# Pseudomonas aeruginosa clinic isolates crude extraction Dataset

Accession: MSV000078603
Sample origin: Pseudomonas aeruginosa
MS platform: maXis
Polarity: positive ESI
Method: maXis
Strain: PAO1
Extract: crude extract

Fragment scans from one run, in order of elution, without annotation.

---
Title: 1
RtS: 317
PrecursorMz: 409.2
data:
  64.0: 15
  95.0: 13
  98.2: 14
  129.0: 13
  152.7: 14
  155.0: 15
  183.1: 14
  190.5: 16
  214.4: 18
  223.9: 13
  224.4: 17
  259.0: 14
  269.0: 16
  271.9: 14
  281.5: 14
  282.0: 15
  282.4: 14
  289.9: 14
  292.9: 15
  299.2: 13
  300.6: 15
  316.0: 14
  321.2: 22
  322.2: 19
  323.2: 20
  324.1: 13
  334.9: 22
  339.2: 100
  340.2: 31
  341.2: 18
  352.9: 21
  357.2: 40
  367.4: 15
  368.9: 20
  370.9: 29
  409.2: 85

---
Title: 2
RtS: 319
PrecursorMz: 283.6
data:
  68.1: 44
  73.9: 43
  77.8: 42
  93.1: 40
  107.1: 42
  109.1: 42
  135.1: 68
  138.8: 41
  138.8: 40
  147.1: 38
  162.1: 41
  169.1: 48
  171.1: 42
  185.9: 41
  185.9: 62
  195.9: 38
  202.1: 44
  209.0: 38
  215.9: 38
  218.2: 44
  224.1: 40
  224.9: 51
  226.0: 53
  226.9: 70
  233.9: 80
  234.4: 45
  236.9: 40
  240.2: 40
  242.9: 40
  243.4: 55
  244.9: 100
  251.9: 54
  254.9: 40
  265.1: 73
  268.3: 40
  269.0: 41

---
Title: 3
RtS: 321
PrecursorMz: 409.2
data:
  49.8: 17
  59.4: 15
  142.2: 15
  167.0: 16
  169.1: 16
  183.1: 15
  210.2: 15
  211.1: 25
  214.9: 16
  229.1: 16
  232.9: 16
  232.9: 16
  233.4: 20
  270.9: 15
  274.9: 24
  285.9: 15
  289.2: 15
  303.9: 15
  307.0: 17
  316.0: 15
  317.8: 17
  321.2: 60
  322.2: 16
  323.2: 15
  332.9: 30
  334.8: 19
  339.2: 100
  340.2: 34
  352.5: 16
  352.9: 32
  357.2: 35
  359.9: 21
  368.9: 19
  370.9: 31
  372.8: 16
  409.2: 64

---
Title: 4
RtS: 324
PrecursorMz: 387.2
data:
  50.4: 10
  67.1: 11
  73.1: 14
  95.7: 11
  101.1: 17
  148.1: 18
  149.1: 10
  150.1: 10
  169.1: 10
  175.0: 100
  175.2: 12
  176.0: 26
  201.1: 11
  207.4: 10
  225.5: 10
  227.0: 11
  231.1: 15
  258.9: 12
  262.9: 12
  265.9: 11
  267.4: 14
  267.5: 11
  270.0: 11
  272.9: 10
  274.9: 19
  280.2: 11
  280.4: 11
  282.0: 11
  282.9: 12
  290.9: 12
  305.3: 10
  318.9: 12
  331.0: 12
  331.1: 36
  339.6: 10
  347.9: 11

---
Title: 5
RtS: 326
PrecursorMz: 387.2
data:
  54.4: 11
  75.2: 10
  99.7: 10
  115.5: 10
  140.2: 10
  146.1: 13
  147.1: 10
  166.2: 10
  175.0: 100
  181.0: 18
  200.0: 10
  204.5: 10
  224.9: 10
  229.0: 10
  231.1: 18
  233.1: 15
  245.0: 10
  246.9: 13
  250.9: 10
  257.0: 10
  275.1: 20
  286.9: 10
  289.2: 10
  294.5: 10
  297.0: 10
  308.9: 11
  319.0: 10
  321.2: 11
  321.4: 11
  322.1: 12
  328.9: 20
  331.1: 41
  332.1: 14
  332.9: 11
  336.9: 14
  359.9: 10

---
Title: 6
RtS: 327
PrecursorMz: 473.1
data:
  48.3: 3
  120.1: 3
  156.5: 3
  175.0: 3
  205.0: 5
  243.5: 3
  248.9: 3
  258.1: 3
  266.1: 3
  276.6: 5
  278.2: 3
  294.1: 4
  296.7: 3
  322.2: 3
  326.8: 3
  327.2: 3
  332.1: 3
  358.4: 3
  363.4: 3
  365.8: 3
  368.4: 4
  369.3: 3
  373.4: 3
  379.1: 3
  380.1: 3
  393.8: 3
  397.1: 3
  409.0: 3
  409.2: 100
  410.2: 23
  411.2: 7
  414.2: 3
  430.5: 3
  438.4: 3
  443.1: 3
  473.1: 90

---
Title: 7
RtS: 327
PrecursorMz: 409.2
data:
  50.9: 12
  70.3: 13
  147.0: 11
  154.2: 11
  198.2: 12
  205.9: 22
  210.2: 23
  214.9: 13
  221.1: 14
  233.9: 12
  255.1: 16
  271.2: 13
  274.9: 17
  277.5: 11
  277.8: 13
  291.9: 14
  293.1: 13
  300.2: 12
  310.9: 17
  316.8: 18
  319.4: 12
  321.2: 60
  322.2: 27
  332.9: 17
  334.9: 18
  338.9: 12
  339.2: 73
  340.2: 34
  345.0: 14
  349.5: 13
  350.9: 13
  357.2: 46
  364.9: 13
  372.0: 14
  406.2: 18
  409.2: 100

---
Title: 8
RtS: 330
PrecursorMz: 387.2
data:
  51.7: 7
  90.1: 6
  95.1: 6
  102.3: 7
  116.0: 7
  118.0: 7
  126.0: 6
  133.1: 6
  147.1: 11
  175.0: 100
  176.0: 23
  193.0: 10
  193.9: 7
  226.5: 8
  227.0: 9
  231.1: 16
  243.9: 6
  252.9: 7
  254.9: 11
  275.1: 16
  282.9: 6
  288.9: 7
  288.9: 7
  290.9: 6
  300.9: 7
  307.0: 7
  313.0: 6
  328.9: 7
  331.1: 31
  332.1: 7
  338.9: 7
  347.1: 6
  352.9: 9
  359.2: 7
  375.1: 6
  375.7: 6

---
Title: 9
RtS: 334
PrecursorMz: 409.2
data:
  67.3: 12
  71.7: 11
  177.1: 11
  189.7: 11
  206.4: 12
  206.9: 12
  233.1: 11
  255.1: 11
  256.9: 19
  259.6: 14
  260.0: 11
  265.1: 11
  267.9: 12
  269.0: 12
  274.9: 24
  277.1: 11
  279.1: 11
  290.0: 10
  290.9: 11
  300.8: 13
  311.5: 13
  316.8: 19
  321.2: 61
  322.3: 12
  323.2: 11
  334.9: 17
  338.9: 11
  339.2: 62
  349.8: 12
  350.9: 31
  352.9: 23
  357.2: 13
  358.2: 12
  368.9: 24
  370.9: 25
  409.2: 100

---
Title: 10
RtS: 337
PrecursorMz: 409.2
data:
  80.9: 7
  110.1: 9
  164.3: 7
  200.2: 7
  214.9: 8
  221.9: 8
  233.4: 7
  234.0: 8
  235.9: 7
  247.1: 7
  248.6: 7
  273.4: 7
  285.9: 8
  290.9: 9
  294.9: 7
  299.9: 7
  307.1: 7
  307.2: 8
  316.8: 14
  321.2: 29
  322.2: 9
  323.2: 8
  324.0: 7
  326.4: 7
  333.5: 7
  334.9: 16
  339.2: 52
  340.2: 13
  343.9: 7
  347.0: 8
  357.2: 15
  364.9: 7
  368.6: 8
  368.9: 14
  370.9: 9
  409.2: 100

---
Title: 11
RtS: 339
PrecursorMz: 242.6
data:
  61.7: 54
  65.9: 52
  70.6: 55
  88.0: 58
  90.6: 51
  106.6: 49
  120.9: 50
  124.3: 49
  136.9: 80
  143.4: 54
  159.1: 48
  164.6: 50
  171.1: 54
  174.5: 45
  175.9: 57
  177.9: 57
  181.1: 53
  183.1: 59
  184.9: 62
  185.9: 61
  186.4: 57
  194.9: 50
  198.1: 51
  200.9: 51
  203.9: 62
  207.1: 46
  214.9: 52
  222.0: 49
  224.1: 49
  224.4: 54
  226.2: 100
  227.3: 51
  230.1: 67
  235.0: 50
  239.4: 47
  240.4: 65

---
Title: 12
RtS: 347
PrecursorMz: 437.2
data:
  86.4: 8
  214.9: 11
  217.7: 7
  220.4: 7
  225.1: 6
  234.9: 7
  248.2: 8
  253.0: 11
  253.9: 9
  267.6: 8
  275.9: 8
  279.9: 7
  291.9: 7
  299.9: 7
  301.4: 8
  303.0: 7
  304.1: 6
  305.9: 8
  314.9: 7
  316.5: 6
  318.1: 7
  323.9: 6
  330.9: 8
  332.8: 6
  335.2: 9
  342.4: 8
  342.8: 7
  343.1: 7
  352.9: 7
  353.8: 8
  358.0: 7
  361.1: 7
  366.9: 7
  390.9: 7
  417.2: 8
  437.2: 100

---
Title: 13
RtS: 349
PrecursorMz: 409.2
data:
  53.4: 4
  98.8: 4
  175.0: 4
  194.9: 4
  197.9: 4
  198.2: 4
  205.0: 4
  208.0: 4
  214.9: 5
  224.0: 5
  233.7: 5
  251.1: 4
  260.0: 5
  264.7: 4
  272.9: 5
  279.2: 4
  292.9: 8
  300.9: 4
  309.9: 4
  310.9: 6
  316.8: 6
  321.2: 19
  322.2: 5
  336.4: 4
  339.2: 27
  340.2: 9
  341.9: 5
  343.4: 4
  350.9: 4
  357.2: 14
  359.9: 4
  364.9: 5
  368.9: 7
  370.9: 7
  386.1: 5
  409.2: 100

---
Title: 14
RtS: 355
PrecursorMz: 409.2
data:
  67.6: 9
  69.8: 9
  130.0: 10
  151.0: 8
  183.2: 9
  191.3: 9
  197.9: 8
  223.9: 9
  226.7: 11
  238.8: 8
  250.3: 9
  255.0: 9
  273.5: 9
  274.9: 8
  292.4: 11
  309.4: 8
  310.1: 8
  317.8: 13
  321.0: 9
  321.2: 60
  322.2: 12
  334.8: 25
  339.2: 52
  341.2: 11
  344.7: 11
  345.5: 9
  350.9: 13
  353.2: 9
  353.5: 9
  354.9: 9
  368.9: 13
  370.8: 10
  370.9: 10
  376.8: 8
  388.9: 18
  409.2: 100

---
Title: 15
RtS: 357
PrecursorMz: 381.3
data:
  72.9: 17
  94.8: 20
  107.1: 19
  121.1: 16
  134.6: 16
  172.1: 15
  247.1: 16
  250.7: 15
  260.9: 18
  262.9: 21
  268.1: 17
  268.5: 14
  273.9: 17
  288.6: 15
  288.9: 19
  292.9: 15
  294.9: 15
  296.2: 17
  301.5: 14
  309.9: 18
  312.8: 14
  313.2: 14
  315.3: 15
  319.2: 15
  321.2: 15
  329.9: 17
  330.9: 23
  332.9: 22
  333.0: 20
  334.0: 15
  336.9: 26
  337.2: 18
  343.1: 16
  352.0: 14
  353.0: 17
  381.3: 100

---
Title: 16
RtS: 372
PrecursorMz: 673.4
data:
  230.0: 7
  237.3: 6
  258.6: 6
  305.1: 6
  315.1: 7
  339.2: 6
  359.9: 8
  360.8: 7
  362.9: 6
  365.2: 7
  381.2: 28
  381.3: 22
  383.2: 7
  385.1: 7
  428.6: 8
  471.2: 6
  479.0: 6
  486.5: 8
  490.8: 7
  492.5: 8
  502.7: 6
  503.2: 15
  504.2: 12
  527.3: 12
  531.7: 8
  558.3: 7
  569.7: 7
  578.7: 6
  590.2: 6
  595.8: 6
  605.0: 6
  628.2: 6
  648.0: 8
  671.1: 7
  673.3: 6
  673.4: 100

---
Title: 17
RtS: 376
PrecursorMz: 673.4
data:
  65.4: 5
  101.2: 6
  174.9: 7
  220.1: 6
  296.2: 5
  315.1: 26
  316.1: 5
  316.2: 6
  339.2: 7
  341.0: 6
  379.2: 5
  381.3: 25
  382.3: 11
  393.1: 5
  398.9: 8
  404.0: 5
  419.3: 5
  429.3: 6
  457.4: 6
  473.8: 5
  481.2: 7
  485.2: 6
  503.2: 10
  519.8: 5
  527.3: 21
  528.3: 6
  529.3: 5
  535.4: 6
  569.6: 5
  589.1: 5
  592.7: 5
  626.2: 5
  633.7: 5
  640.1: 5
  664.7: 5
  673.4: 100

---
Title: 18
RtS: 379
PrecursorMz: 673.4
data:
  61.0: 4
  130.1: 4
  211.1: 7
  233.1: 4
  281.6: 4
  295.4: 4
  315.1: 10
  333.1: 5
  335.1: 3
  354.8: 4
  364.2: 4
  370.8: 4
  381.3: 22
  387.2: 4
  391.7: 3
  404.8: 3
  409.9: 4
  420.8: 4
  427.8: 4
  429.3: 4
  446.8: 4
  461.8: 3
  485.5: 4
  492.8: 4
  503.2: 14
  504.2: 9
  527.3: 7
  550.8: 4
  559.0: 4
  560.7: 3
  563.8: 4
  573.9: 4
  597.1: 3
  604.7: 4
  673.4: 100
  673.4: 5

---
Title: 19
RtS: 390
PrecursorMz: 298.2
data:
  62.9: 12
  71.0: 16
  83.0: 13
  117.2: 15
  140.9: 33
  142.1: 12
  151.8: 12
  155.9: 13
  158.1: 11
  158.7: 16
  158.9: 15
  159.1: 56
  171.1: 11
  172.1: 22
  175.1: 30
  184.1: 17
  185.1: 85
  186.1: 19
  189.1: 12
  194.9: 21
  199.1: 12
  200.0: 12
  210.1: 13
  213.9: 14
  229.1: 12
  235.9: 14
  236.9: 13
  248.9: 12
  254.9: 14
  256.2: 12
  261.7: 13
  280.2: 13
  291.1: 14
  296.2: 12
  297.9: 19
  298.2: 100

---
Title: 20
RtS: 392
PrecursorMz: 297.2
data:
  52.7: 17
  54.5: 19
  61.7: 18
  74.9: 17
  81.4: 25
  84.7: 24
  96.1: 17
  105.2: 19
  114.0: 18
  115.5: 19
  131.5: 17
  144.5: 18
  148.2: 21
  152.9: 21
  158.1: 18
  159.1: 62
  160.1: 30
  168.1: 22
  168.8: 23
  172.1: 51
  184.1: 100
  185.1: 73
  186.1: 81
  188.1: 27
  198.1: 30
  204.0: 19
  210.1: 19
  212.1: 28
  216.9: 20
  228.1: 20
  230.9: 20
  246.9: 20
  251.6: 18
  261.9: 20
  276.9: 24
  280.9: 26

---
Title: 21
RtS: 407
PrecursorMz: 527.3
data:
  117.0: 12
  128.9: 12
  139.7: 14
  204.9: 11
  211.1: 77
  213.1: 13
  229.1: 19
  242.2: 15
  261.2: 14
  286.2: 11
  299.2: 11
  301.1: 12
  309.0: 11
  313.2: 11
  352.9: 13
  357.2: 29
  370.6: 13
  370.9: 11
  372.8: 13
  373.8: 12
  375.6: 13
  381.3: 48
  382.3: 21
  383.2: 14
  386.9: 13
  387.1: 12
  394.8: 12
  402.9: 11
  405.2: 11
  428.8: 12
  464.1: 12
  468.8: 11
  501.1: 12
  510.1: 12
  511.3: 13
  527.3: 100

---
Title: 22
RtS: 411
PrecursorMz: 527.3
data:
  47.0: 7
  103.7: 8
  127.0: 9
  149.2: 9
  169.0: 11
  171.1: 7
  193.1: 10
  211.1: 51
  212.1: 15
  243.1: 7
  253.2: 8
  253.7: 7
  301.1: 7
  305.2: 8
  305.5: 10
  327.4: 8
  329.2: 14
  332.9: 9
  339.2: 7
  340.2: 8
  348.0: 7
  352.1: 7
  353.8: 7
  357.2: 51
  358.2: 11
  369.8: 7
  381.3: 54
  382.3: 14
  383.3: 7
  393.1: 9
  439.2: 9
  452.8: 8
  454.8: 9
  472.1: 11
  525.3: 8
  527.3: 100

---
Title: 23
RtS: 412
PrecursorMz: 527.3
data:
  147.9: 9
  187.0: 11
  187.1: 7
  211.1: 49
  248.8: 8
  301.9: 8
  306.5: 8
  312.1: 8
  321.8: 8
  357.1: 9
  357.2: 52
  358.2: 11
  366.4: 7
  367.9: 8
  368.9: 7
  369.0: 8
  374.2: 10
  375.9: 8
  381.2: 8
  381.3: 58
  382.3: 10
  382.8: 9
  384.3: 8
  401.3: 8
  403.1: 9
  410.8: 10
  413.8: 7
  427.9: 7
  428.8: 12
  448.1: 9
  464.8: 7
  477.8: 7
  485.3: 9
  502.8: 7
  517.9: 8
  527.3: 100

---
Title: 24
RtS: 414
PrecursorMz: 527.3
data:
  103.1: 9
  159.0: 7
  169.0: 14
  175.6: 7
  189.0: 7
  211.1: 45
  212.1: 18
  263.0: 10
  268.2: 8
  269.8: 8
  274.0: 7
  284.2: 8
  301.6: 8
  312.2: 7
  312.8: 7
  329.8: 8
  342.5: 9
  345.2: 8
  352.3: 7
  357.2: 51
  377.5: 8
  381.2: 8
  381.3: 48
  382.3: 9
  385.2: 7
  387.8: 8
  404.2: 8
  406.8: 7
  412.9: 7
  439.7: 8
  458.1: 9
  491.8: 7
  504.1: 7
  506.8: 7
  514.7: 7
  527.3: 100

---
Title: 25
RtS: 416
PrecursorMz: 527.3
data:
  48.1: 7
  169.0: 14
  183.5: 7
  187.0: 8
  187.1: 10
  211.1: 79
  212.1: 14
  216.1: 8
  233.1: 8
  236.5: 7
  241.5: 8
  247.0: 7
  279.9: 9
  281.1: 7
  283.1: 9
  298.0: 8
  310.8: 7
  328.1: 7
  345.2: 8
  357.2: 65
  358.2: 15
  359.2: 7
  359.9: 6
  381.3: 72
  382.3: 13
  383.3: 8
  403.9: 9
  411.2: 6
  423.3: 8
  426.8: 8
  470.8: 7
  471.8: 7
  480.2: 7
  488.8: 7
  525.4: 7
  527.3: 100

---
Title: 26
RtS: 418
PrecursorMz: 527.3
data:
  79.5: 5
  87.8: 5
  88.0: 6
  92.0: 6
  127.0: 6
  128.8: 7
  134.7: 7
  138.1: 5
  140.4: 5
  153.0: 5
  169.0: 17
  187.1: 5
  204.1: 6
  211.1: 51
  212.1: 10
  232.1: 5
  287.1: 6
  299.1: 6
  347.2: 6
  351.8: 6
  357.2: 42
  358.2: 8
  360.2: 6
  368.5: 5
  378.0: 6
  380.9: 5
  381.2: 55
  382.3: 18
  390.9: 6
  417.8: 5
  462.8: 5
  463.8: 6
  465.9: 5
  470.8: 5
  490.1: 6
  527.3: 100

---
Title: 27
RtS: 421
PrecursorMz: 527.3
data:
  76.3: 7
  99.0: 6
  120.9: 9
  121.1: 7
  162.9: 7
  169.0: 12
  184.1: 7
  187.1: 17
  188.8: 7
  203.9: 8
  211.1: 30
  241.1: 6
  275.8: 7
  285.5: 8
  288.2: 9
  292.2: 7
  301.1: 10
  305.9: 7
  347.1: 8
  357.2: 46
  358.2: 12
  381.3: 74
  382.3: 21
  411.2: 6
  436.6: 7
  436.8: 12
  444.2: 9
  453.2: 7
  464.8: 7
  465.3: 7
  481.8: 7
  483.3: 9
  486.8: 6
  515.3: 7
  518.0: 7
  527.3: 100

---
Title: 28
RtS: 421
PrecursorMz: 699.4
data:
  53.1: 15
  64.4: 18
  79.2: 15
  163.1: 17
  173.5: 18
  190.7: 14
  199.2: 18
  229.2: 15
  305.1: 16
  310.6: 16
  315.1: 39
  316.1: 17
  367.1: 15
  372.9: 14
  387.7: 15
  404.6: 18
  408.3: 15
  409.3: 31
  410.3: 14
  413.3: 19
  425.2: 31
  436.2: 14
  489.5: 18
  503.2: 39
  504.2: 15
  549.6: 17
  553.8: 16
  560.7: 18
  570.5: 15
  582.2: 16
  601.7: 16
  621.1: 15
  630.8: 14
  658.7: 16
  664.1: 14
  699.4: 100

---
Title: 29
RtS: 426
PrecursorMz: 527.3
data:
  55.7: 3
  86.5: 2
  89.1: 3
  91.9: 2
  129.1: 3
  136.6: 3
  147.1: 2
  169.0: 7
  186.5: 3
  187.1: 5
  187.3: 2
  197.1: 3
  203.0: 2
  204.6: 2
  211.1: 27
  211.5: 3
  212.1: 10
  229.1: 3
  249.1: 3
  261.1: 3
  269.2: 3
  295.1: 3
  300.1: 2
  322.0: 3
  339.2: 3
  346.0: 3
  353.8: 3
  357.2: 43
  358.2: 7
  371.8: 2
  381.3: 65
  382.3: 15
  413.8: 2
  470.8: 5
  509.0: 2
  527.3: 100

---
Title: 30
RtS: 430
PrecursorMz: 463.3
data:
  110.1: 6
  115.0: 8
  118.1: 6
  130.1: 7
  176.0: 6
  186.1: 6
  213.0: 11
  214.9: 8
  259.9: 8
  274.2: 6
  282.0: 7
  283.0: 7
  285.5: 6
  287.0: 6
  300.9: 6
  313.0: 7
  314.0: 6
  351.1: 8
  365.2: 7
  366.2: 6
  368.9: 6
  378.8: 6
  380.1: 6
  382.0: 8
  383.2: 8
  396.8: 7
  397.2: 6
  400.8: 6
  401.2: 6
  406.2: 6
  407.3: 7
  410.8: 10
  419.2: 10
  433.2: 7
  463.3: 100
  463.3: 9

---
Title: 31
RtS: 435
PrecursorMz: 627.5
data:
  64.1: 3
  84.7: 3
  85.7: 3
  110.9: 4
  159.6: 3
  184.1: 3
  202.0: 4
  212.9: 3
  216.7: 3
  229.1: 3
  263.2: 3
  269.1: 4
  271.6: 3
  278.2: 4
  296.4: 4
  307.6: 4
  322.2: 6
  324.1: 4
  325.2: 100
  326.2: 4
  326.2: 20
  327.2: 11
  353.6: 3
  376.5: 3
  382.3: 4
  425.8: 5
  462.8: 4
  476.8: 3
  483.4: 4
  485.6: 5
  491.8: 3
  536.8: 4
  542.7: 3
  550.8: 3
  559.7: 4
  625.4: 4

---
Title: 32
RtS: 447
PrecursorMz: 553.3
data:
  71.6: 5
  102.6: 5
  103.6: 6
  106.9: 5
  116.0: 6
  124.8: 5
  161.0: 5
  169.0: 8
  170.0: 5
  187.1: 7
  199.6: 5
  211.1: 24
  212.1: 7
  260.7: 5
  280.3: 4
  282.9: 4
  284.7: 5
  298.2: 5
  302.1: 5
  303.9: 5
  357.1: 5
  357.2: 32
  358.2: 16
  359.2: 5
  384.7: 5
  394.9: 5
  405.1: 5
  406.9: 5
  407.3: 44
  407.4: 4
  408.3: 5
  426.8: 4
  427.3: 6
  431.5: 5
  551.4: 7
  553.3: 100

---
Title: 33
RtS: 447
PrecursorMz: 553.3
data:
  57.6: 7
  107.8: 7
  109.1: 9
  156.1: 6
  169.0: 8
  187.1: 11
  190.1: 8
  200.1: 6
  211.1: 25
  213.1: 6
  254.1: 7
  259.6: 6
  278.1: 8
  286.0: 6
  292.9: 7
  293.2: 7
  319.5: 6
  339.0: 6
  357.2: 58
  357.2: 7
  358.2: 11
  360.9: 6
  378.2: 6
  390.9: 7
  395.5: 6
  405.0: 6
  407.2: 6
  407.3: 56
  408.3: 6
  421.2: 6
  488.2: 7
  511.5: 7
  551.3: 9
  551.4: 6
  553.2: 7
  553.3: 100

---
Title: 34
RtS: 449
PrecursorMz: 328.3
data:
  87.1: 12
  99.0: 9
  121.0: 15
  129.3: 9
  144.0: 9
  145.0: 11
  159.1: 12
  160.1: 9
  166.9: 11
  172.1: 10
  172.8: 9
  175.1: 9
  181.0: 9
  186.1: 9
  188.1: 9
  194.1: 9
  204.9: 10
  211.1: 13
  211.1: 15
  213.0: 10
  213.1: 10
  213.9: 12
  219.8: 12
  220.1: 12
  226.1: 10
  230.7: 13
  245.9: 9
  247.1: 12
  252.9: 12
  253.9: 15
  263.9: 9
  276.9: 12
  284.9: 13
  323.0: 9
  326.4: 10
  328.3: 100

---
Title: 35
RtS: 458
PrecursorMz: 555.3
data:
  81.4: 7
  100.4: 7
  157.3: 8
  162.1: 10
  169.1: 7
  211.1: 19
  220.9: 8
  229.1: 9
  237.5: 7
  239.2: 10
  260.2: 7
  264.6: 7
  268.2: 10
  295.2: 7
  298.2: 8
  336.6: 7
  341.1: 8
  346.8: 7
  350.9: 7
  357.2: 14
  368.5: 9
  372.9: 8
  385.2: 7
  398.9: 8
  409.3: 31
  410.3: 12
  411.2: 7
  419.9: 7
  421.3: 7
  429.2: 8
  435.9: 8
  510.3: 10
  533.2: 11
  535.3: 8
  553.3: 8
  555.3: 100

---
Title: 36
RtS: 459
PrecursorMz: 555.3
data:
  109.6: 13
  147.3: 13
  183.1: 13
  187.0: 15
  211.1: 20
  212.1: 23
  229.1: 14
  249.1: 13
  291.0: 14
  293.9: 16
  317.1: 14
  345.4: 22
  349.8: 17
  357.2: 41
  364.9: 13
  365.1: 13
  385.2: 22
  386.2: 14
  392.5: 14
  408.2: 14
  409.3: 45
  410.3: 27
  411.2: 14
  418.9: 16
  420.2: 13
  434.5: 15
  444.3: 13
  453.3: 15
  456.8: 14
  457.8: 19
  502.1: 19
  513.0: 16
  517.3: 14
  547.3: 16
  552.6: 13
  555.3: 100

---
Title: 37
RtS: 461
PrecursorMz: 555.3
data:
  45.4: 16
  55.8: 12
  133.8: 16
  174.1: 12
  187.0: 23
  206.8: 12
  209.1: 14
  211.1: 37
  211.1: 18
  225.2: 13
  226.0: 12
  243.8: 11
  259.1: 13
  275.8: 11
  283.9: 11
  287.6: 11
  357.2: 48
  358.2: 25
  359.9: 13
  385.2: 11
  399.3: 16
  402.8: 12
  407.1: 12
  409.3: 52
  410.3: 34
  414.8: 12
  420.3: 16
  422.3: 15
  434.8: 12
  438.8: 13
  465.8: 12
  473.9: 11
  520.4: 14
  553.3: 11
  555.3: 100
  555.4: 12

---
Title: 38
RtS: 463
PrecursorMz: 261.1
data:
  55.5: 15
  65.2: 11
  65.2: 13
  83.1: 11
  83.3: 14
  84.7: 11
  97.1: 12
  97.4: 12
  122.8: 14
  126.5: 11
  128.3: 10
  132.1: 10
  133.0: 13
  141.5: 14
  147.1: 30
  159.3: 11
  161.3: 14
  162.9: 11
  175.1: 100
  176.1: 30
  178.1: 11
  188.1: 28
  189.1: 13
  198.9: 10
  200.9: 29
  211.9: 11
  218.9: 13
  219.9: 12
  231.9: 11
  235.0: 15
  236.9: 13
  238.9: 12
  247.1: 12
  255.0: 13
  259.2: 13
  261.2: 34

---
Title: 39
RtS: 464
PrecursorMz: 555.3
data:
  50.3: 5
  83.1: 5
  105.0: 6
  201.8: 5
  211.1: 28
  212.1: 5
  223.0: 6
  239.1: 5
  239.2: 22
  240.2: 6
  254.7: 6
  277.0: 5
  293.8: 5
  308.9: 6
  320.4: 5
  330.1: 5
  349.2: 5
  353.2: 5
  357.2: 26
  358.2: 10
  376.9: 5
  385.2: 11
  397.2: 5
  406.8: 5
  409.3: 34
  410.3: 13
  421.9: 6
  448.5: 5
  495.0: 5
  515.5: 5
  515.9: 5
  522.1: 5
  552.3: 6
  553.3: 8
  555.3: 100
  555.4: 5

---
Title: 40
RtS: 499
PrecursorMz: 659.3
data:
  223.4: 10
  261.2: 16
  345.0: 12
  362.9: 11
  383.0: 10
  390.9: 9
  406.0: 12
  407.3: 17
  413.8: 9
  424.6: 9
  450.8: 9
  456.8: 10
  457.2: 19
  478.8: 9
  498.3: 8
  498.7: 9
  498.8: 15
  511.8: 8
  517.0: 9
  518.8: 20
  521.0: 12
  521.7: 14
  546.8: 9
  549.7: 13
  560.8: 11
  561.7: 9
  580.7: 13
  584.7: 13
  595.1: 10
  603.5: 8
  605.0: 10
  607.4: 11
  613.1: 12
  613.3: 15
  633.1: 11
  659.3: 100
